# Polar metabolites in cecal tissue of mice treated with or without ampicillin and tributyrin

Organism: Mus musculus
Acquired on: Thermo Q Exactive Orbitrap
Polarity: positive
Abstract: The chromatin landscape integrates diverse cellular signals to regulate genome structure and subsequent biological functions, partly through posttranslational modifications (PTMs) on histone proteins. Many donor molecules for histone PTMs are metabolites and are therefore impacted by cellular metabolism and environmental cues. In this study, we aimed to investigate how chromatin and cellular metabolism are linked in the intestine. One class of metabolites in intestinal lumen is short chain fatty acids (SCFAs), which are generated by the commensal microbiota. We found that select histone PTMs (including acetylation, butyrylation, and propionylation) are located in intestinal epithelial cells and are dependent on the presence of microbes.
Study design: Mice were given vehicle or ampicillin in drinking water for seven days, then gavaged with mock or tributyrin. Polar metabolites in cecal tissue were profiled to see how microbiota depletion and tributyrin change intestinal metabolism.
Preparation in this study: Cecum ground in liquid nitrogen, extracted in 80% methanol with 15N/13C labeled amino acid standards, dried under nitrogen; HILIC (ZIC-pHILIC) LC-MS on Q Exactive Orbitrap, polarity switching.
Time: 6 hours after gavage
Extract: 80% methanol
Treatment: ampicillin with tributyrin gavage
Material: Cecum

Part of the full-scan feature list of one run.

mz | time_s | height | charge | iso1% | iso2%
313.151 | 590 | 8.1e4 | - | - | -
132.052 | 592 | 1.8e5 | - | - | -
80.049 | 592 | 1.7e5 | - | - | -
91.107 | 592 | 1.1e5 | - | - | -
320.181 | 592 | 1.1e5 | - | - | -
57.057 | 592 | 7.4e4 | - | - | -
86.122 | 592 | 7.1e4 | - | - | -
516.229 | 593 | 1.7e5 | 1 | 23 | -
432.100 | 594 | 2.2e5 | - | - | -
358.197 | 594 | 1.5e5 | - | - | -
101.060 | 594 | 1.4e5 | - | - | -
310.128 | 594 | 1.2e5 | - | - | -
177.069 | 594 | 9.6e4 | - | - | -
535.109 | 595 | 3.8e5 | 1 | 26 | -
514.250 | 595 | 1.2e5 | 1 | 25 | -
770.307 | 595 | 1.1e5 | - | - | -
438.239 | 595 | 9.8e4 | - | - | -
353.192 | 596 | 6.7e5 | 1 | 16 | -
144.102 | 596 | 4.6e5 | - | - | -
189.087 | 596 | 2.9e5 | - | - | -
196.097 | 596 | 8.6e4 | - | - | -
70.065 | 596 | 8.2e4 | - | - | -
194.102 | 596 | 7.0e4 | - | - | -
431.097 | 598 | 7.7e5 | - | - | -
170.081 | 598 | 3.4e5 | - | - | -
156.065 | 598 | 1.8e5 | - | - | -
159.076 | 598 | 1.8e5 | - | - | -
180.032 | 598 | 1.4e5 | - | - | -
140.082 | 598 | 1.0e5 | - | - | -
96.044 | 598 | 9.9e4 | - | - | -
138.091 | 598 | 9.6e4 | - | - | -
255.145 | 598 | 8.9e4 | - | - | -
221.092 | 598 | 7.5e4 | - | - | -
518.224 | 598 | 1.4e5 | 1 | 27 | 13
88.112 | 600 | 5.1e5 | - | - | -
144.982 | 600 | 4.0e5 | - | - | -
285.156 | 600 | 1.7e5 | - | - | -
290.135 | 600 | 1.4e5 | - | - | -
226.180 | 600 | 7.7e4 | - | - | -
279.134 | 600 | 6.9e4 | - | - | -
586.261 | 600 | 8.5e4 | 2 | 52 | -
158.154 | 602 | 4.4e5 | - | - | -
116.107 | 602 | 2.6e5 | - | - | -
130.061 | 602 | 2.1e5 | - | - | -
186.112 | 602 | 1.2e5 | - | - | -
198.076 | 602 | 8.0e4 | - | - | -
200.092 | 602 | 6.8e4 | - | - | -
101.107 | 604 | 4.0e5 | - | - | -
246.108 | 604 | 3.1e5 | 1 | 13 | -
148.060 | 604 | 1.5e5 | - | - | -
404.155 | 604 | 8.1e4 | - | - | -
486.189 | 604 | 1.7e5 | 1 | 33 | -
585.759 | 604 | 1.3e5 | - | - | -
84.044 | 606 | 5.5e5 | - | - | -
186.076 | 606 | 5.2e5 | - | - | -
246.095 | 606 | 2.2e5 | - | - | -
275.124 | 606 | 1.5e5 | - | - | -
264.098 | 606 | 1.2e5 | - | - | -
364.161 | 606 | 1.1e5 | - | - | -
262.069 | 606 | 9.1e4 | - | - | -
205.082 | 606 | 7.4e4 | - | - | -
446.196 | 606 | 7.0e5 | 1 | 22 | 4
462.289 | 606 | 1.6e5 | - | - | -
144.066 | 608 | 6.0e5 | 1 | 8 | -
145.049 | 608 | 2.7e5 | - | - | -
98.060 | 608 | 1.3e5 | - | - | -
203.103 | 608 | 8.2e4 | - | - | -
476.177 | 608 | 1.4e5 | 1 | 21 | -
150.112 | 609 | 2.9e5 | - | - | -
113.107 | 611 | 5.5e5 | 1 | 8 | -
193.097 | 611 | 1.4e5 | - | - | -
155.118 | 611 | 1.4e5 | - | - | -
614.172 | 612 | 7.8e4 | - | - | -
239.139 | 613 | 8.0e5 | - | - | -
134.081 | 613 | 4.7e5 | - | - | -
144.982 | 613 | 4.5e5 | - | - | -
120.065 | 613 | 4.3e5 | - | - | -
244.079 | 613 | 3.9e5 | - | - | -
276.196 | 613 | 3.8e5 | 1 | 16 | -
186.087 | 613 | 2.8e5 | - | - | -
146.980 | 613 | 2.2e5 | - | - | -
245.161 | 613 | 2.2e5 | - | - | -
325.160 | 613 | 1.9e5 | - | - | -
229.118 | 613 | 1.7e5 | - | - | -
111.055 | 613 | 1.4e5 | - | - | -
338.341 | 613 | 1.1e5 | - | - | -
228.196 | 613 | 1.0e5 | - | - | -
342.202 | 613 | 1.0e5 | - | - | -
308.091 | 613 | 9.6e4 | - | - | -
246.134 | 613 | 9.6e4 | - | - | -
296.160 | 613 | 9.1e4 | - | - | -
158.081 | 613 | 8.2e4 | - | - | -
285.083 | 613 | 8.2e4 | - | - | -
127.086 | 613 | 8.0e4 | - | - | -
322.143 | 615 | 7.8e5 | 1 | 15 | -
188.128 | 615 | 3.3e5 | - | - | -
205.101 | 615 | 2.9e5 | - | - | -
150.076 | 615 | 1.5e5 | - | - | -
148.043 | 615 | 1.2e5 | - | - | -
128.107 | 615 | 8.5e4 | - | - | -
